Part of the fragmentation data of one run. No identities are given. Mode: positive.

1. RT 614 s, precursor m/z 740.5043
mass = np.array([99.0775,101.0942,117.0928,157.1225,175.1324,186.1236,244.1661,247.8325,281.8513,305.8688,359.2363,438.7854,466.8057,518.3383,621.4178,634.4362,665.4366,733.1783,733.5159,736.8550,737.4919,737.7419,738.5156,738.7510,738.8498,740.5070])
height = np.array([1,1,1,1,1,1,1,1,1,1,1,1,1,1,1,1,1,1,1,1,1,1,6,1,5,100])

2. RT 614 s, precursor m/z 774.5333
mass = np.array([108.0808,117.0879,157.1231,159.1255,166.1276,266.1808,313.2035,395.2515,424.7926,431.2688,540.3572,558.7289,622.4257,707.0546,720.4966,725.8377,739.0248,741.1513,744.5087,752.4203,754.6553,755.1884,770.5222,771.9969,772.0495,772.5510,772.8742,774.5333])
height = np.array([5,6,4,3,4,3,3,3,3,3,3,3,3,3,5,6,3,4,3,3,3,3,7,3,3,6,6,100])

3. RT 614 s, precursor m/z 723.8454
mass = np.array([99.0787,115.0759,117.0902,186.1187,195.1519,214.1359,267.1777,291.2167,302.2082,306.2009,325.2215,380.7516,389.2550,447.2907,467.3125,496.3300,505.3336,563.3938,621.4140,685.4414,720.1562,720.5005,720.8237,721.1589,721.4847,721.8304,721.9841])
height = np.array([33,28,44,27,27,31,33,33,35,28,57,25,33,53,36,38,29,26,27,50,34,36,100,73,90,42,27])

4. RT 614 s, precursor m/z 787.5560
mass = np.array([117.0873,124.0859,215.1352,296.8703,408.2592,561.3649,621.4060,648.4234,656.4520,680.4594,724.4525,725.4869,725.7958,730.5443,737.4998,740.8527,751.4845,759.2216,770.4705,783.5244,783.8546,784.1972,784.5359,785.0601,785.2425,785.5482,787.5610])
height = np.array([24,27,20,27,24,16,18,16,22,25,17,25,18,18,23,42,21,16,20,46,77,84,100,27,20,31,27])

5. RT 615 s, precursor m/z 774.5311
mass = np.array([101.0950,117.0916,157.1203,175.1321,186.1155,370.9171,402.2688,503.3273,660.7021,679.4772,680.4587,716.4917,725.5030,725.8427,726.1652,726.4897,754.8411,755.1854,755.5103,758.3484,767.8655,770.5302,770.8707,771.5405,772.5398,772.8697,773.0284,774.5298])
height = np.array([2,2,3,4,2,2,3,2,2,2,2,3,9,2,4,2,2,3,2,2,2,5,2,2,9,5,2,100])

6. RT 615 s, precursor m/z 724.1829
mass = np.array([117.0900,157.1021,157.1213,186.1246,215.1503,247.8315,267.1757,305.8658,389.2541,438.2918,447.2935,467.3116,561.3474,622.4130,679.4698,685.4347,720.4815,720.8216,721.1552,721.4915,724.1843])
height = np.array([73,29,32,34,35,28,27,35,31,54,38,29,37,33,45,31,28,56,99,45,100])

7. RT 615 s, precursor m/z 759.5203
mass = np.array([186.1249,195.1492,389.2562,489.3262,495.3204,561.3574,643.9197,679.4517,731.1726,736.4886,740.1786,740.5084,740.8572,741.1874,754.9765,755.1757,755.5167,755.8508,756.0367,756.1876,756.5157,756.9847,757.1536,757.5355,757.6176,757.8668,758.0023,759.5152])
height = np.array([7,5,5,5,6,8,5,5,5,6,14,25,14,7,5,6,47,32,12,15,15,6,5,12,7,5,5,100])

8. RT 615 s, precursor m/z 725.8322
mass = np.array([87.0427,117.0890,215.1479,233.1772,247.8271,305.8747,325.2203,331.2169,363.9089,409.2682,438.2950,447.2986,467.3091,496.8262,505.3326,525.3497,554.3731,621.4214,679.4560,685.4280,686.4333,723.4801,723.8464,724.0072,724.1128,724.1781,725.8309])
height = np.array([1,2,1,1,1,1,1,1,1,1,1,1,1,1,1,1,1,1,1,1,1,2,2,1,1,4,100])

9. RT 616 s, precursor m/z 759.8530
mass = np.array([99.0797,175.1306,373.9218,415.2662,431.2996,474.3123,698.9802,699.4592,706.1493,725.4903,725.8386,740.1718,740.5144,740.8361,741.1598,741.1854,741.5236,755.8475,756.0448,756.1845,756.5543,757.0498,757.1913,757.5146,757.6257,758.1943,758.2921,759.8545])
height = np.array([6,9,5,5,6,5,6,6,9,6,5,33,20,16,7,7,6,24,5,14,9,13,16,6,12,8,6,100])

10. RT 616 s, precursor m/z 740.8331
mass = np.array([117.0910,175.1281,248.1680,305.8701,363.9160,460.8022,505.3275,518.3448,525.3440,665.4323,670.9662,725.4968,725.8342,726.1613,737.5027,738.5082,738.7634,738.8511,739.0024,739.1828,739.2472,740.8417])
height = np.array([2,2,2,2,2,1,2,2,2,2,2,1,2,1,2,5,3,5,2,5,3,100])

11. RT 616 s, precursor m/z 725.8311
mass = np.array([99.0768,101.0946,117.0906,186.1241,233.1738,267.1756,302.2062,305.8694,306.2060,371.2440,389.2541,409.2596,438.2894,467.8083,525.3523,554.3733,563.3732,679.4619,680.4573,685.4435,686.4404,718.4980,723.4969,723.8435,724.1761,724.2402,725.8308])
height = np.array([1,1,1,1,1,1,1,1,1,1,1,1,2,1,1,1,1,1,1,1,1,1,1,2,4,1,100])

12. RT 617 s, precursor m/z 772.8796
mass = np.array([99.0792,117.0887,313.2248,387.2390,459.2925,482.3101,576.8879,598.8811,605.3970,671.4459,700.1698,725.4915,725.8348,726.1678,740.8179,767.5222,768.5369,768.8530,769.1859,769.5250,769.5688,769.8629,770.0378,770.1828,770.2037,770.5349,771.2383,772.8835])
height = np.array([44,28,28,28,35,40,32,28,33,35,28,45,46,32,55,29,34,71,71,100,78,99,47,51,52,32,34,100])

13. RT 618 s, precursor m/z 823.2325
mass = np.array([87.0449,115.0711,161.0560,213.1108,215.1753,217.0811,313.2023,431.2645,691.2251,714.7296,725.4932,726.1768,726.4996,736.7428,770.5232,774.1866,803.5507,803.8860,804.2169,804.5338,818.8806,819.2178,819.2637,819.5640,819.8943,820.0860,821.0546,821.5707])
height = np.array([27,20,19,19,19,21,19,23,22,19,27,35,22,19,23,23,48,42,63,38,100,48,45,74,61,27,21,52])

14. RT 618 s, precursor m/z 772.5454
mass = np.array([108.0863,117.0890,175.1326,224.1734,371.2467,409.2719,447.2911,511.8391,569.3702,670.9748,679.4604,725.4909,725.8354,737.5233,768.5518,768.8513,769.0313,769.1897,769.5236,769.8607,770.1860,770.5204,770.8638,772.5457])
height = np.array([19,24,24,22,18,19,32,29,15,19,44,15,25,19,15,59,29,84,100,47,33,40,23,63])

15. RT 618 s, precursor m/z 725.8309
mass = np.array([99.0798,101.0948,115.0752,175.1331,244.1635,267.1769,273.1870,305.8761,306.2064,325.2204,325.8927,364.2432,380.2453,409.2632,438.2921,438.7879,447.2998,467.3210,505.3313,621.4213,679.4595,685.4342,686.4443,718.5040,723.5067,723.8429,724.1857,725.8311])
height = np.array([1,1,1,1,1,1,1,1,1,1,1,1,1,1,1,1,1,1,1,1,1,1,1,1,1,2,3,100])

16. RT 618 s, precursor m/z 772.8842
mass = np.array([81.0300,99.0799,301.2011,352.9275,561.3514,583.3807,680.4652,709.4692,725.4919,726.1539,726.5010,726.8360,749.0127,767.5099,768.8487,769.1821,769.5244,769.8646,770.1929,770.5225,770.8908,772.8803])
height = np.array([20,18,20,18,16,17,26,17,16,24,40,20,17,16,22,49,100,64,48,45,23,29])

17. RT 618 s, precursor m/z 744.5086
mass = np.array([100.0813,233.1681,261.1461,372.2453,450.3210,699.4826,725.5005,725.8359,726.1546,726.2132,726.5065,740.1821,740.5059,740.6221,740.8417,740.9656,741.0099,741.1749,741.5088,741.8418,741.9169,742.1729,742.5361,742.8683,744.5036])
height = np.array([2,3,2,3,2,2,7,17,6,2,7,5,95,3,100,3,3,73,24,9,2,6,4,4,22])

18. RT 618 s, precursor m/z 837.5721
mass = np.array([173.0743,176.1169,241.9949,293.1920,295.1918,380.2683,500.3109,563.3783,587.5616,606.4255,627.7975,662.4562,725.4902,726.1597,774.1919,789.2108,806.5885,812.8695,818.2272,833.2324,833.5671,833.8993,834.0867,834.5779,835.2523,835.5860,835.8901,837.5660])
height = np.array([15,6,8,7,9,8,6,9,7,7,7,7,10,12,9,7,8,7,7,10,18,14,8,14,9,8,7,100])

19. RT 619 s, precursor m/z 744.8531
mass = np.array([81.0295,172.1049,175.1331,257.1506,387.2425,546.4225,707.2166,711.8744,720.1747,725.4971,725.8212,726.1686,726.2341,726.3433,726.4964,726.8291,727.1656,735.1158,740.5046,740.8401,741.0153,741.1784,741.5078,741.8439,742.1737,742.5026,742.8580,743.1958])
height = np.array([7,6,4,4,5,4,4,4,4,31,18,25,4,4,14,6,6,4,10,76,4,100,45,18,8,7,7,5])

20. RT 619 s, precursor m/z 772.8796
mass = np.array([99.0905,117.0906,137.1084,233.1812,234.1747,264.1925,273.1832,409.2679,467.8027,512.3419,563.3737,621.4047,652.1030,668.7586,679.4703,725.5079,755.5042,759.5110,767.5341,768.6749,768.8530,769.1874,769.5156,769.8502,770.1904,770.5113,770.8689,772.8724])
height = np.array([19,38,24,23,20,20,30,20,20,23,32,19,18,21,18,21,20,20,19,20,61,100,56,67,40,23,23,37])

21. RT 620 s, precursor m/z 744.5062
mass = np.array([173.0960,225.1566,259.8087,293.2048,380.2797,437.2840,561.3567,699.9467,703.9692,720.4822,725.4908,725.8331,726.1644,726.5029,726.8185,740.1684,740.5076,740.8400,741.0192,741.1761,741.5108,741.5970,741.6609,741.8478,742.1700,742.5215,744.5052])
height = np.array([3,2,2,3,3,3,4,3,3,2,17,21,15,7,3,13,76,100,3,47,23,3,3,3,3,3,40])

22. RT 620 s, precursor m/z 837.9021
mass = np.array([197.1061,305.8839,345.0494,417.3811,446.2965,447.3032,530.8115,612.9108,648.4318,669.9555,682.4492,709.5204,730.4805,745.1919,755.0455,759.8481,775.2140,789.2006,817.5394,824.5959,833.9101,834.2382,835.5926,835.6690,835.9125,836.1039,837.8998])
height = np.array([5,5,5,6,10,8,6,5,7,6,7,5,5,6,6,5,6,9,5,6,10,13,7,6,8,9,100])

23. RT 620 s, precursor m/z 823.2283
mass = np.array([380.2419,474.3068,487.8482,518.3484,525.3538,642.9314,702.9544,705.2949,744.8304,759.8504,760.1725,774.1819,775.2037,798.5460,798.9202,803.5486,803.8772,804.5390,815.5839,817.5086,818.5609,818.8737,819.2227,819.5588,821.2486,821.5655,821.6919,823.2246])
height = np.array([9,8,9,11,9,12,8,9,15,10,8,10,10,14,8,23,12,11,13,8,8,8,21,15,10,23,9,100])

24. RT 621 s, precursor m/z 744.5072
mass = np.array([99.0748,103.0755,117.0891,175.1351,247.1543,408.2574,430.2932,496.3272,632.4316,679.4497,725.4887,725.8343,726.1592,726.5004,740.1618,740.5054,740.8448,741.1706,741.5086,741.8473,742.1594,742.4847,742.5306,744.5087])
height = np.array([7,7,8,5,5,5,5,5,5,5,16,44,21,12,8,100,87,76,33,8,5,10,5,75])

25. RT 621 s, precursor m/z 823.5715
mass = np.array([99.0750,175.1314,216.0299,226.9505,243.1598,336.2183,428.8913,725.8168,726.1594,736.4976,759.5360,764.2202,774.1847,774.5323,774.8834,775.9235,812.1371,817.1805,818.5593,819.5714,819.8068,820.0533,820.2093,820.5774,821.0485,821.5628,821.8948,823.5654])
height = np.array([8,12,8,13,8,9,11,13,17,11,8,10,12,23,14,8,9,9,8,30,12,11,11,19,11,13,18,100])

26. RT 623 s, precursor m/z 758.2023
mass = np.array([87.0426,99.0779,117.0926,175.1329,195.1460,215.0663,286.0721,340.2379,363.9057,397.9428,429.2783,460.8033,505.3350,554.3807,679.4715,725.4913,725.8422,735.4416,737.4922,754.5206,754.8542,754.9985,755.1805,755.2294,755.5284,755.8585,756.0458,756.1619])
height = np.array([51,36,31,30,29,40,30,36,41,34,29,31,49,35,40,36,33,36,32,53,98,41,100,31,73,36,30,57])

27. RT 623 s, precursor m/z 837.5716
mass = np.array([173.0789,184.8946,383.2893,415.2653,460.2458,525.3614,562.8668,575.3804,679.4688,694.3287,726.4902,764.8630,778.5465,783.8858,788.4392,789.2002,790.2179,833.5684,834.5809,834.9012,835.0819,835.5833,835.9065,837.5684])
height = np.array([7,6,6,6,7,6,6,6,7,6,6,7,7,6,7,13,9,18,10,6,7,17,9,100])

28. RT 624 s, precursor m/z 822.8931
mass = np.array([217.1024,253.1114,285.1252,302.7202,364.9154,378.2881,417.2837,447.2947,459.3021,467.3101,495.3357,527.2459,584.4066,641.4469,725.8358,744.1738,745.5140,764.8275,774.5237,819.2302,819.5491,819.6074,819.8927,820.5422,820.5793,821.1044,821.2381,822.8999])
height = np.array([6,5,8,5,5,6,5,6,5,6,6,5,7,5,9,8,6,6,7,7,7,6,6,5,6,5,5,100])

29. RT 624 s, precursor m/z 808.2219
mass = np.array([117.0901,233.1820,267.1584,405.2422,440.9885,443.7536,453.7976,553.3564,559.5253,621.4113,671.9254,677.4444,720.9493,725.0952,726.1572,750.5052,760.1718,788.8851,789.1890,803.8870,804.2199,804.5505,804.8801,805.5657,805.8696,806.2177,806.5599,808.2189])
height = np.array([9,7,7,6,6,5,5,5,10,5,5,6,5,5,7,6,5,12,6,15,44,16,9,8,9,6,15,100])

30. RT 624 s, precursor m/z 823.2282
mass = np.array([117.0931,175.1336,293.8676,322.7085,375.1934,409.2746,481.3655,525.8754,688.4551,726.1606,727.4974,744.1705,744.8762,759.5211,760.5376,774.2001,774.5276,799.8904,809.5652,811.5240,818.2671,818.4861,819.1854,819.5710,820.5754,821.2366,821.5767,823.2280])
height = np.array([5,2,3,3,2,2,3,2,2,2,4,3,2,4,3,3,4,3,2,3,2,3,3,3,4,5,17,100])

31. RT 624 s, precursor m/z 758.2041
mass = np.array([97.0661,117.0881,137.1073,175.1318,383.2631,474.3190,496.3323,721.4731,737.5162,752.8445,754.5073,754.8493,755.0130,755.2721,755.5138,755.7375,755.8477,756.5280])
height = np.array([48,61,68,54,88,64,43,42,63,48,65,83,43,42,100,47,78,93])

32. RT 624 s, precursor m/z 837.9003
mass = np.array([173.0851,224.1665,293.2024,383.9377,389.2770,467.3064,577.3761,714.9944,725.0678,725.1807,760.1544,774.5297,778.8595,789.2204,833.5545,834.5715,835.6008,835.9041,836.0823,836.1302,836.2394,837.9045])
height = np.array([6,5,6,5,5,7,6,5,5,5,6,6,7,7,11,8,6,7,8,8,5,100])

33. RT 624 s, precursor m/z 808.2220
mass = np.array([185.0724,199.1260,201.1284,275.1848,321.6895,371.2469,591.3851,698.4717,726.1799,745.1436,774.1910,789.2068,793.5365,796.5706,803.3628,803.5516,803.8772,804.2190,804.5484,804.8783,805.5450,805.7748,805.8939,806.2272,806.5306,806.5765,808.2154])
height = np.array([6,5,5,6,5,6,5,5,8,5,6,10,7,6,5,5,9,10,17,8,6,6,7,5,7,19,100])

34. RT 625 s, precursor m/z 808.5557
mass = np.array([117.0927,244.1753,301.2149,315.8645,365.1401,406.2980,437.3062,470.3229,525.5139,591.3903,637.9423,725.8282,759.5266,774.2021,778.2047,788.8611,789.2064,789.5488,804.5447,804.5829,804.8840,805.0536,805.1859,805.5684,806.4597,806.5786,806.8978,808.5524])
height = np.array([4,3,3,3,3,3,3,3,3,3,3,3,4,3,3,6,6,3,3,4,4,9,4,5,4,12,6,100])

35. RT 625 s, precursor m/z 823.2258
mass = np.array([214.1613,322.2017,375.2389,419.2650,438.2844,505.3390,523.9620,533.3478,613.9017,642.9323,651.9330,759.5250,760.5308,764.5122,765.5437,772.8691,774.5302,774.8364,780.2459,789.1818,819.5552,820.0677,820.5551,821.0670,821.2432,821.4407,821.5823,823.2302])
height = np.array([4,4,4,4,6,5,4,4,4,4,4,8,4,4,4,4,9,4,4,4,4,4,7,8,5,5,24,100])

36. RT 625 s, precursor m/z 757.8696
mass = np.array([157.1204,217.1093,247.1097,301.2002,302.2084,320.8898,467.3064,489.3119,496.3298,505.3286,679.4550,728.5032,735.8673,754.1916,754.5129,754.8514,755.0117,755.1778,755.5006,755.5312,756.0378,757.8805])
height = np.array([56,32,30,69,32,33,54,36,57,67,31,35,35,33,79,74,48,100,68,64,90,44])

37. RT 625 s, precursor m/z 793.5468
mass = np.array([263.1579,270.0078,295.2080,359.2434,389.2575,439.2886,518.3447,563.3766,635.3902,647.7761,725.8301,735.8181,744.1707,759.5346,774.1929,775.1961,777.5069,785.8689,788.8439,789.2122,789.5395,789.8749,790.2255,790.5626,790.8754,791.5511,791.8995,793.5385])
height = np.array([8,8,12,7,10,7,10,9,9,7,7,7,8,8,34,22,8,8,8,54,90,63,32,29,11,23,11,100])

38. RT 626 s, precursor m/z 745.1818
mass = np.array([81.0288,99.0807,115.0764,117.0883,157.1243,191.1328,244.1678,296.1977,322.7102,383.2566,409.2697,441.2971,467.3159,563.3712,670.9493,684.2164,725.4911,725.8392,726.1662,738.1794,741.1621,741.5211,742.1875,743.0081,743.1904,743.4248,743.5129,745.1788])
height = np.array([2,3,4,5,3,3,3,3,3,3,4,4,5,3,2,3,7,9,4,3,4,6,3,4,7,3,9,100])

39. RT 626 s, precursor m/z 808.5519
mass = np.array([252.1691,291.8611,389.2635,460.8120,554.3636,583.8925,590.2971,656.6954,759.5248,759.8896,766.2510,767.1835,774.5070,774.6128,788.8647,789.5383,790.2065,793.5021,793.5341,795.5624,804.4946,804.5661,805.5733,805.8657,806.2755,806.5698,806.9013,808.5535])
height = np.array([3,3,4,3,3,3,3,3,6,3,3,3,5,3,6,5,4,3,3,3,3,7,3,4,3,6,3,100])

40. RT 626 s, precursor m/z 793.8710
mass = np.array([99.0761,177.0167,235.1668,240.0939,415.7809,495.3365,601.1430,692.1105,725.4958,737.9038,745.1768,750.1395,760.8726,763.5300,774.2036,774.5273,774.5655,774.8655,784.1476,789.5469,789.8790,789.9631,790.0786,790.2062,790.5565,791.2338,792.2115,793.8741])
height = np.array([5,5,5,5,5,5,5,6,9,6,8,5,6,5,7,7,6,9,6,22,27,5,7,25,7,10,13,100])

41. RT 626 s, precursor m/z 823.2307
mass = np.array([274.1750,325.2129,345.2507,349.9011,436.7516,438.7936,496.8214,659.7042,680.4778,699.9716,725.4983,726.2309,731.2490,768.8204,769.1815,774.5203,775.1970,778.7139,785.0242,808.8831,819.5799,820.2161,820.7961,821.2452,821.5705,823.2295])
height = np.array([3,3,3,3,4,4,4,3,3,3,4,3,3,3,4,5,3,3,4,3,5,4,3,14,18,100])

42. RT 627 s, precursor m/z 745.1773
mass = np.array([81.0293,157.1188,208.1380,224.1678,267.1736,273.1876,305.8744,325.2138,363.9199,380.2459,402.9786,445.3011,525.3474,541.3567,563.3782,679.4618,705.9969,725.4895,725.8228,726.1611,737.5110,741.4974,742.4902,742.8600,743.1923,743.2556,743.5310,745.1776])
height = np.array([3,2,1,2,2,2,2,2,2,2,1,2,2,2,2,3,2,3,3,2,2,3,2,2,5,3,8,100])

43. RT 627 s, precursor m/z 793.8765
mass = np.array([117.0909,186.1237,312.1213,364.2371,397.9304,641.9232,685.4504,725.8358,733.5810,740.7261,744.1768,745.8140,759.8531,760.1808,760.5771,774.1901,774.5244,774.8638,775.1888,787.7238,789.5478,789.8769,790.2036,790.5402,791.5468,791.8895,792.2071,793.8770])
height = np.array([14,12,11,12,12,14,13,15,13,12,15,12,18,15,12,27,25,19,24,15,44,35,38,18,15,28,27,100])

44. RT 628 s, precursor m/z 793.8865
mass = np.array([103.0733,117.0997,195.1526,291.2057,301.1940,303.1949,353.7399,467.8054,734.8303,743.0081,745.1964,751.4222,751.8146,765.2793,768.8377,769.8650,774.1926,774.5308,789.5375,789.8823,790.2106,790.5395,791.2061,791.5451,791.8878,791.9998,792.0518,793.8749])
height = np.array([6,5,6,6,6,6,5,7,6,8,14,9,5,5,7,8,13,13,12,15,18,15,9,19,12,7,12,100])

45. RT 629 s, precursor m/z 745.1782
mass = np.array([117.0884,175.1319,186.1271,273.1914,305.8715,325.2169,438.2875,447.2942,467.3092,505.3397,525.3525,554.3728,612.9174,679.4727,680.4591,725.4955,725.8262,726.1753,737.5089,737.8285,742.4995,742.5289,742.7476,743.1898,743.4732,743.5264,745.1783])
height = np.array([3,2,2,2,2,3,3,2,2,2,2,2,2,2,2,2,3,2,3,2,2,2,3,5,2,5,100])

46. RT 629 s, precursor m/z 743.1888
mass = np.array([101.0996,117.0892,267.1794,273.1931,305.8712,313.2013,447.2885,448.2981,525.8578,554.3644,561.3647,736.5190,737.5029,739.2485,739.4987,739.7717,739.7957,740.0090,740.1750,740.2511,740.5037,740.8322,741.1580,743.1916])
height = np.array([28,24,27,37,22,29,21,31,23,23,19,26,36,42,31,30,31,50,49,35,100,91,29,38])

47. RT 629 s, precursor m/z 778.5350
mass = np.array([97.0647,101.0978,137.1025,281.8396,320.8905,331.2295,371.2521,391.4199,511.1964,545.3774,680.7483,710.7983,725.4971,740.4893,759.5107,759.8473,760.8536,774.1964,774.5272,774.8618,775.2047,775.5351,775.8537,776.0449,776.2718,776.3828,776.5521,777.0287])
height = np.array([3,4,2,2,2,2,2,2,2,3,2,2,7,3,9,10,4,8,76,100,42,21,11,4,3,2,3,2])

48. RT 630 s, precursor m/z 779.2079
mass = np.array([115.0758,257.1353,382.9275,445.2790,489.3270,664.9395,670.9561,724.4930,725.4812,726.0677,754.8434,759.5150,759.8502,760.1918,760.5189,774.5352,774.8620,775.2021,775.5294,775.8654,776.0588,776.4838,776.5391,776.7636,777.0002,777.0585,777.5527,779.2020])
height = np.array([21,15,13,13,17,13,15,14,19,18,21,76,80,39,18,28,45,100,100,28,33,15,32,21,18,18,33,50])

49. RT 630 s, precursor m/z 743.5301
mass = np.array([99.0783,101.0933,115.0718,117.0896,157.1029,215.1471,247.8251,248.1715,267.1838,344.9118,389.2558,447.2976,505.3351,680.4703,725.4875,737.5339,739.7637,739.8290,740.0254,740.1820,740.2444,740.5019,740.7448,740.8389,741.1761,741.4995,743.5211])
height = np.array([37,29,38,80,28,32,35,30,36,59,36,30,30,31,31,29,44,48,31,37,36,95,39,72,60,57,100])

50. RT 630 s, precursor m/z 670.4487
mass = np.array([100.0793,283.1159,315.1992,318.2899,330.8941,349.2423,375.2904,397.1765,434.2928,463.0810,465.8097,487.3532,535.6936,578.8495,582.3849,605.4238,606.6143,621.8700,628.9930,666.7188,667.1946,667.4176,667.5510,667.7410,667.9973,668.4153,668.4518,670.4457])
height = np.array([12,14,12,16,11,13,12,11,15,11,11,14,14,15,11,11,12,12,12,13,21,18,18,13,14,11,11,100])
